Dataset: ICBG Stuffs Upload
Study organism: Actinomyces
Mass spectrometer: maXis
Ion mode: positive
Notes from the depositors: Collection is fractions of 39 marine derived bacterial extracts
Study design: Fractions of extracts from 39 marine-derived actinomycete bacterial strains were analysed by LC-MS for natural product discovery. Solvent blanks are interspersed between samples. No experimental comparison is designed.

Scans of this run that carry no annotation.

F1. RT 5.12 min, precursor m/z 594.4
158.1, 100 / 116.1, 36 / 98.1, 33 / 191.1, 26 / 113.1, 25 / 121.1, 17 / 117.1, 16 / 121.1, 12 / 147.1, 11 / 105.1, 9 / 149.1, 9 / 327.2, 9 / 118.5, 8 / 175.0, 8

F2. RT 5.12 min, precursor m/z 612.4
158.1, 100 / 116.1, 38 / 528.5, 34 / 159.1, 33 / 296.1, 30 / 401.5, 30 / 102.9, 29 / 485.9, 29 / 459.6, 29 / 109.1, 28 / 45.1, 27 / 201.1, 27 / 121.2, 27 / 143.1, 27

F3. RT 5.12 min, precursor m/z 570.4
192.1, 100 / 158.1, 53 / 113.1, 35 / 53.6, 31 / 552.0, 30 / 114.9, 30 / 232.9, 29 / 157.1, 29 / 425.8, 29 / 204.0, 28 / 253.1, 28 / 125.9, 28 / 406.7, 28 / 257.0, 27

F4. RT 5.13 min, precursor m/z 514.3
337.3, 100 / 126.0, 96 / 462.3, 76 / 199.1, 73 / 185.1, 71 / 227.2, 68 / 223.1, 56 / 319.2, 56 / 514.3, 55 / 227.1, 53 / 209.1, 52 / 239.2, 51 / 242.2, 49 / 295.3, 48

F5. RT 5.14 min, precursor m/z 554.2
554.2, 100 / 500.2, 42 / 536.2, 40 / 518.2, 29 / 537.2, 12 / 519.2, 12 / 501.2, 8 / 554.3, 6 / 539.2, 6 / 554.3, 5 / 538.2, 4 / 484.2, 4 / 502.2, 4 / 551.3, 4

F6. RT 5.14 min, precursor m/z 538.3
148.0, 100 / 484.2, 53 / 395.3, 51 / 413.3, 41 / 502.3, 30 / 337.3, 28 / 485.2, 25 / 500.2, 24 / 536.3, 22 / 377.2, 20 / 396.3, 20 / 520.3, 20 / 536.2, 20 / 359.2, 17

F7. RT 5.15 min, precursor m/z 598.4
158.1, 100 / 109.1, 75 / 117.1, 72 / 131.1, 72 / 183.1, 72 / 179.1, 65 / 133.1, 64 / 255.1, 64 / 139.1, 62 / 273.2, 62 / 114.1, 61 / 147.1, 61 / 145.1, 60 / 181.1, 60

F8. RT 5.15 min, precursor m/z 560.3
560.3, 100 / 557.2, 12 / 558.3, 9 / 337.2, 9 / 500.2, 8 / 542.3, 8 / 323.6, 7 / 554.2, 7 / 502.2, 6 / 558.2, 6 / 504.2, 5 / 555.3, 5 / 201.1, 5 / 522.3, 5

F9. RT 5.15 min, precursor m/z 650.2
554.2, 100 / 555.2, 34 / 536.2, 20 / 556.2, 11 / 540.2, 10 / 500.3, 10 / 538.2, 8 / 158.1, 8 / 537.2, 8 / 511.2, 7 / 583.2, 7 / 572.3, 7 / 183.1, 7 / 500.2, 7

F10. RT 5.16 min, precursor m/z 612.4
554.2, 100 / 158.1, 35 / 536.2, 32 / 500.2, 26 / 555.2, 23 / 610.4, 20 / 610.0, 20 / 116.1, 16 / 146.4, 16 / 203.1, 16 / 450.8, 15 / 561.3, 15 / 319.1, 15 / 467.2, 14

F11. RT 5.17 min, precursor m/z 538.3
148.0, 100 / 413.3, 35 / 484.2, 33 / 395.3, 30 / 502.3, 25 / 485.2, 18 / 414.3, 18 / 337.2, 17 / 520.3, 13 / 359.2, 12 / 377.2, 10 / 500.2, 9 / 149.0, 9 / 486.2, 9

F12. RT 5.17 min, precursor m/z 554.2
554.2, 100 / 500.2, 50 / 536.2, 40 / 518.2, 22 / 519.2, 16 / 554.3, 9 / 501.2, 9 / 537.2, 6 / 502.2, 6 / 539.2, 6 / 500.3, 6 / 538.2, 5 / 554.4, 5 / 494.2, 5

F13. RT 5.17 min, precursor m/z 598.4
191.1, 100 / 137.1, 79 / 598.4, 76 / 147.1, 67 / 157.1, 66 / 321.2, 65 / 145.1, 63 / 147.1, 62 / 158.1, 60 / 201.1, 60 / 119.1, 57 / 113.1, 56 / 128.1, 56 / 175.1, 53

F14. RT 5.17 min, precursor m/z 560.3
560.3, 100 / 558.3, 14 / 542.2, 8 / 557.2, 8 / 551.3, 7 / 506.2, 7 / 385.3, 6 / 289.1, 6 / 418.1, 6 / 433.5, 6 / 512.8, 6 / 536.3, 6 / 180.1, 6 / 224.0, 5

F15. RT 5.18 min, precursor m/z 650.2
554.2, 100 / 555.2, 58 / 647.4, 19 / 537.2, 18 / 556.2, 13 / 518.2, 12 / 572.2, 12 / 373.2, 10 / 102.1, 10 / 166.1, 9 / 110.1, 9 / 521.9, 9 / 524.7, 9 / 638.4, 9

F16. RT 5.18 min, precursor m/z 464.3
335.2, 100 / 226.2, 74 / 157.1, 60 / 243.1, 58 / 222.1, 55 / 211.1, 55 / 267.2, 52 / 209.1, 51 / 291.2, 50 / 235.2, 49 / 126.0, 45 / 158.1, 43 / 197.1, 42 / 233.0, 42

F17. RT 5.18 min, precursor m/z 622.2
576.2, 100 / 158.1, 62 / 577.2, 62 / 559.2, 48 / 52.6, 44 / 282.0, 41 / 574.7, 41 / 507.1, 40 / 525.2, 40 / 74.1, 39 / 195.1, 39 / 310.2, 39 / 353.2, 39 / 561.3, 39

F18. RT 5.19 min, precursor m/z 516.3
208.1, 100 / 126.0, 82 / 337.3, 62 / 145.1, 54 / 147.1, 52 / 199.1, 49 / 185.1, 45 / 227.2, 43 / 463.3, 43 / 462.3, 41 / 158.1, 39 / 241.2, 37 / 209.1, 36 / 320.2, 35

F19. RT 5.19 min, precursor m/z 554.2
554.2, 100 / 536.2, 52 / 500.2, 43 / 537.2, 27 / 518.2, 25 / 501.2, 25 / 158.1, 21 / 368.1, 20 / 282.1, 19 / 284.1, 19 / 56.2, 18 / 519.2, 18 / 551.8, 17 / 496.3, 17

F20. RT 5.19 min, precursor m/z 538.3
413.3, 100 / 312.5, 85 / 536.3, 74 / 147.1, 72 / 485.3, 71 / 159.1, 69 / 148.0, 69 / 312.4, 61 / 329.5, 56 / 46.6, 52 / 255.5, 52 / 341.0, 51 / 182.1, 50 / 306.1, 46

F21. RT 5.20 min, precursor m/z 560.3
560.3, 100 / 558.3, 40 / 552.3, 38 / 386.6, 35 / 121.1, 30 / 356.6, 30 / 386.2, 30 / 129.1, 29 / 490.3, 29 / 560.2, 29 / 174.1, 28 / 57.0, 28 / 319.0, 28 / 116.1, 27

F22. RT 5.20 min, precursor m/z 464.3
227.1, 100 / 335.2, 89 / 358.9, 62 / 72.3, 59 / 254.6, 58 / 52.5, 57 / 140.4, 57 / 301.2, 57 / 190.1, 56 / 143.1, 55 / 277.1, 54 / 309.6, 54 / 162.1, 51 / 226.1, 50

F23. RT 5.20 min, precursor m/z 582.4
158.1, 100 / 98.1, 48 / 159.1, 42 / 580.3, 39 / 580.9, 37 / 116.1, 34 / 84.6, 28 / 297.0, 28 / 336.4, 27 / 119.1, 26 / 197.0, 26 / 526.5, 26 / 243.1, 25 / 490.3, 25

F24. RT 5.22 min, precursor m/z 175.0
157.0, 100 / 116.0, 41 / 134.0, 39 / 139.0, 39 / 139.0, 37 / 134.9, 37 / 45.2, 35 / 139.9, 30 / 118.0, 29 / 171.0, 28 / 79.1, 27 / 155.4, 27 / 116.9, 26 / 141.0, 24

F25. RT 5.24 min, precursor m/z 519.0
433.9, 100 / 340.0, 81 / 487.3, 78 / 309.2, 74 / 453.2, 74 / 268.9, 73 / 332.1, 73 / 376.6, 73 / 130.1, 71 / 339.5, 71 / 361.1, 71 / 427.1, 71 / 125.1, 70 / 462.3, 69

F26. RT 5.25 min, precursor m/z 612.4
158.1, 100 / 458.8, 45 / 609.8, 43 / 134.0, 42 / 499.9, 40 / 228.1, 40 / 295.0, 38 / 315.2, 38 / 332.1, 38 / 131.2, 37 / 217.1, 37 / 294.1, 37 / 372.8, 37 / 70.3, 37

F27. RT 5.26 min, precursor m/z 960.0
158.1, 100 / 552.1, 50 / 573.2, 44 / 367.2, 41 / 493.3, 41 / 249.2, 40 / 851.4, 39 / 368.2, 38 / 422.1, 38 / 83.0, 37 / 116.1, 36 / 98.1, 35 / 658.1, 35 / 499.6, 35

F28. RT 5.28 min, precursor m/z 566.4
158.1, 100 / 116.1, 36 / 243.1, 32 / 407.4, 27 / 541.3, 24 / 265.1, 22 / 302.9, 20 / 116.1, 19 / 139.1, 19 / 201.1, 19 / 443.6, 19 / 48.1, 18 / 300.2, 18 / 404.0, 18

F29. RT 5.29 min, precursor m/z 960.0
158.1, 100 / 170.1, 33 / 187.1, 33 / 193.1, 32 / 229.2, 32 / 321.0, 32 / 321.1, 31 / 159.1, 30 / 271.2, 30 / 438.3, 29 / 640.8, 29 / 291.1, 28 / 435.5, 28 / 296.0, 27

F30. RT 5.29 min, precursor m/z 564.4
158.1, 100 / 159.1, 38 / 116.1, 31 / 115.7, 30 / 114.1, 28 / 131.6, 27 / 116.1, 25 / 174.1, 24 / 104.6, 23 / 163.0, 23 / 271.9, 23 / 541.6, 23 / 312.1, 21 / 155.8, 21

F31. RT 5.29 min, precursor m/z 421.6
186.1, 100 / 231.5, 72 / 60.0, 71 / 127.0, 71 / 329.9, 70 / 315.3, 64 / 347.1, 63 / 158.1, 62 / 331.2, 60 / 128.0, 59 / 391.1, 59 / 279.0, 57 / 257.7, 55 / 321.1, 55

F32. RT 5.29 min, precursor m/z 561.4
158.1, 100 / 116.1, 30 / 116.1, 27 / 108.1, 25 / 128.1, 25 / 116.1, 24 / 561.3, 24 / 249.1, 24 / 168.1, 23 / 490.6, 23 / 542.2, 21 / 377.2, 21 / 532.8, 21 / 245.1, 20

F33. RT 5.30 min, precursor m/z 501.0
395.4, 100 / 353.8, 91 / 305.9, 89 / 271.2, 88 / 274.1, 86 / 498.3, 85 / 135.1, 83 / 97.0, 82 / 175.1, 82 / 321.0, 82 / 267.8, 80 / 303.0, 80 / 319.1, 79 / 381.8, 79

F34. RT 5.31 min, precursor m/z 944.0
185.1, 100 / 158.1, 69 / 944.0, 63 / 57.7, 37 / 605.9, 34 / 570.1, 31 / 57.6, 31 / 527.3, 31 / 602.1, 31 / 257.1, 30 / 581.4, 30 / 114.1, 29 / 116.1, 29 / 309.1, 29

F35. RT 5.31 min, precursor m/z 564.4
158.1, 100 / 214.6, 40 / 113.1, 35 / 381.1, 35 / 222.1, 34 / 344.8, 34 / 448.8, 33 / 516.8, 32 / 201.1, 32 / 361.1, 30 / 425.2, 29 / 367.4, 28 / 116.1, 27 / 158.1, 26

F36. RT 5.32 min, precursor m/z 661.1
583.1, 100 / 608.1, 53 / 319.1, 49 / 584.1, 48 / 289.1, 39 / 428.2, 32 / 556.1, 32 / 565.1, 32 / 541.1, 31 / 551.1, 31 / 347.1, 29 / 555.1, 28 / 237.1, 27 / 265.0, 26

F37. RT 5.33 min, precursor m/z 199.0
141.0, 100 / 175.0, 83 / 157.0, 49 / 159.0, 36 / 122.9, 31 / 139.0, 31 / 158.0, 29 / 139.5, 27 / 169.1, 26 / 177.0, 26 / 121.0, 25 / 159.0, 24 / 135.6, 24 / 176.0, 22

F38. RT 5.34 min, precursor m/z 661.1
583.1, 100 / 319.1, 71 / 239.0, 64 / 265.0, 63 / 158.1, 50 / 279.1, 48 / 537.1, 44 / 584.1, 41 / 564.1, 38 / 608.1, 38 / 540.1, 36 / 553.1, 35 / 565.1, 35 / 484.5, 33

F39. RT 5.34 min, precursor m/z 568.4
158.1, 100 / 159.1, 23 / 91.0, 20 / 261.1, 19 / 130.0, 17 / 145.5, 16 / 543.8, 16 / 113.1, 16 / 400.1, 15 / 496.2, 15 / 382.0, 15 / 151.1, 15 / 430.8, 15 / 433.7, 14

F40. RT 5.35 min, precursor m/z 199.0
157.0, 100 / 141.0, 49 / 175.0, 37 / 159.0, 26 / 139.0, 25 / 177.0, 21 / 147.4, 19 / 123.0, 19 / 56.2, 18 / 139.0, 18 / 194.0, 18 / 148.9, 16 / 165.9, 16 / 154.4, 15

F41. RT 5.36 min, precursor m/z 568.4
158.1, 100 / 116.1, 51 / 461.0, 22 / 99.1, 22 / 247.9, 21 / 533.2, 20 / 176.1, 19 / 430.9, 18 / 248.0, 18 / 468.8, 18 / 235.4, 17 / 165.1, 17 / 203.0, 17 / 288.6, 17

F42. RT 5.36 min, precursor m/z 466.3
337.3, 100 / 412.3, 57 / 183.1, 41 / 211.1, 39 / 227.1, 39 / 133.1, 33 / 319.2, 29 / 213.2, 29 / 105.1, 28 / 185.1, 27 / 209.1, 27 / 131.1, 26 / 171.1, 26 / 147.1, 26

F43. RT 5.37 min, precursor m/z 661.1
555.1, 100 / 583.1, 80 / 537.1, 72 / 565.1, 61 / 584.1, 56 / 318.1, 50 / 504.3, 49 / 553.1, 49 / 504.1, 46 / 481.1, 45 / 151.1, 45 / 243.2, 43 / 432.4, 43 / 192.1, 42

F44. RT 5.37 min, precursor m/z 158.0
134.5, 100 / 116.9, 88 / 134.0, 59 / 135.0, 58 / 116.5, 49 / 107.0, 47 / 99.5, 46 / 116.0, 46 / 138.9, 44 / 88.9, 40 / 118.0, 36 / 135.0, 34 / 125.0, 30

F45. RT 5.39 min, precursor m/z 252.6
235.0, 100 / 105.1, 64 / 225.2, 61 / 198.9, 59 / 239.2, 53 / 193.6, 50 / 215.1, 49 / 114.0, 48 / 107.1, 47 / 208.9, 47 / 239.9, 46 / 235.9, 45 / 250.1, 45 / 137.0, 44

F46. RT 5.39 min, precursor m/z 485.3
413.3, 100 / 337.3, 77 / 412.3, 52 / 470.3, 51 / 199.1, 34 / 424.2, 32 / 471.3, 32 / 185.1, 29 / 169.1, 28 / 227.1, 28 / 468.2, 28 / 123.1, 23 / 209.1, 23 / 426.3, 21

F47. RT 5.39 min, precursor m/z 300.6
221.6, 100 / 206.1, 76 / 105.1, 66 / 160.1, 65 / 243.6, 61 / 157.1, 59 / 99.0, 46 / 188.6, 46 / 131.1, 45 / 253.1, 45 / 106.6, 44 / 164.6, 44 / 222.1, 44 / 192.6, 43

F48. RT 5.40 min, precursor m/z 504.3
504.3, 100 / 450.2, 18 / 486.2, 18 / 468.2, 15 / 422.2, 15 / 442.3, 12 / 333.0, 11 / 169.8, 10 / 433.8, 10 / 282.2, 10 / 440.2, 10 / 69.7, 10 / 269.2, 10 / 472.5, 10

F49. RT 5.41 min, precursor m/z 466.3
185.1, 100 / 227.1, 91 / 337.3, 87 / 412.3, 85 / 209.1, 84 / 213.2, 75 / 157.1, 69 / 183.1, 65 / 147.1, 64 / 171.1, 58 / 159.1, 56 / 227.2, 56 / 133.1, 55 / 319.2, 55

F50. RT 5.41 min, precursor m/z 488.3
488.3, 100 / 413.3, 11 / 470.3, 9 / 471.3, 9 / 414.3, 5 / 319.3, 5 / 261.1, 5 / 470.3, 5 / 247.0, 5 / 400.6, 5 / 395.3, 4 / 415.3, 4 / 355.7, 4 / 158.1, 4

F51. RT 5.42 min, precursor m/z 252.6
235.0, 100 / 168.0, 44 / 176.6, 44 / 216.9, 43 / 51.8, 41 / 109.1, 41 / 180.9, 41 / 187.0, 41 / 194.1, 39 / 221.9, 39 / 252.9, 38 / 138.0, 38 / 196.6, 38 / 187.0, 37

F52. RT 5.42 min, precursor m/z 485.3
413.3, 100 / 470.3, 71 / 446.9, 55 / 471.3, 44 / 337.2, 40 / 485.3, 38 / 112.2, 37 / 271.6, 36 / 135.1, 34 / 161.1, 34 / 277.0, 34 / 199.1, 34 / 199.2, 34 / 482.5, 34

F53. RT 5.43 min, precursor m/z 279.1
279.1, 100 / 152.1, 41 / 150.1, 28 / 208.0, 28 / 161.4, 27 / 181.1, 26 / 208.1, 26 / 269.0, 26 / 151.7, 24 / 240.0, 24 / 206.1, 23 / 213.9, 23 / 214.9, 23 / 218.9, 23

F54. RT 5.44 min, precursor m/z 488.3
488.3, 100 / 376.9, 44 / 410.9, 35 / 399.9, 33 / 365.2, 33 / 141.0, 32 / 335.0, 32 / 428.8, 32 / 429.9, 32 / 392.8, 31 / 466.3, 31 / 235.0, 31 / 330.4, 31 / 371.1, 29

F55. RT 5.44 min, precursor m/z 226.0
139.0, 100 / 157.0, 78 / 155.1, 70 / 175.0, 67 / 140.3, 59 / 111.0, 58 / 121.0, 55 / 148.0, 55 / 55.8, 53 / 142.9, 53 / 116.1, 49 / 182.9, 48 / 201.9, 45 / 167.0, 43

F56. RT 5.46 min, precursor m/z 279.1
279.1, 100 / 152.1, 61 / 195.1, 59 / 205.1, 54 / 178.1, 28 / 206.1, 27 / 208.0, 25 / 166.1, 24 / 212.1, 21 / 180.1, 20 / 176.1, 19 / 181.1, 17 / 166.3, 15 / 134.9, 15

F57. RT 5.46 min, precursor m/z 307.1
279.1, 100 / 236.0, 19 / 280.1, 19 / 205.1, 16 / 206.1, 13 / 251.1, 11 / 208.1, 11 / 178.1, 10 / 165.1, 10 / 237.1, 9 / 167.1, 8 / 189.1, 8 / 177.1, 8 / 176.1, 8

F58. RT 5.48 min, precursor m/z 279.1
279.1, 100 / 205.1, 68 / 134.9, 65 / 195.1, 49 / 251.1, 41 / 209.1, 39 / 196.0, 37 / 117.9, 36 / 176.1, 36 / 142.0, 35 / 199.0, 33 / 161.5, 32 / 167.1, 32 / 236.0, 32

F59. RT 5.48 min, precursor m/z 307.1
279.1, 100 / 280.1, 46 / 181.1, 31 / 179.1, 25 / 152.1, 22 / 221.1, 20 / 252.1, 20 / 176.1, 20 / 281.1, 19 / 294.1, 19 / 265.1, 18 / 191.1, 18 / 210.1, 15 / 239.1, 15

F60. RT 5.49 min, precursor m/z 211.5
141.0, 100 / 143.0, 56 / 155.0, 55 / 173.0, 52 / 191.0, 50 / 120.9, 49 / 186.9, 46 / 128.4, 45 / 158.9, 44 / 132.9, 43 / 139.0, 42 / 125.9, 40 / 153.0, 32 / 182.9, 29
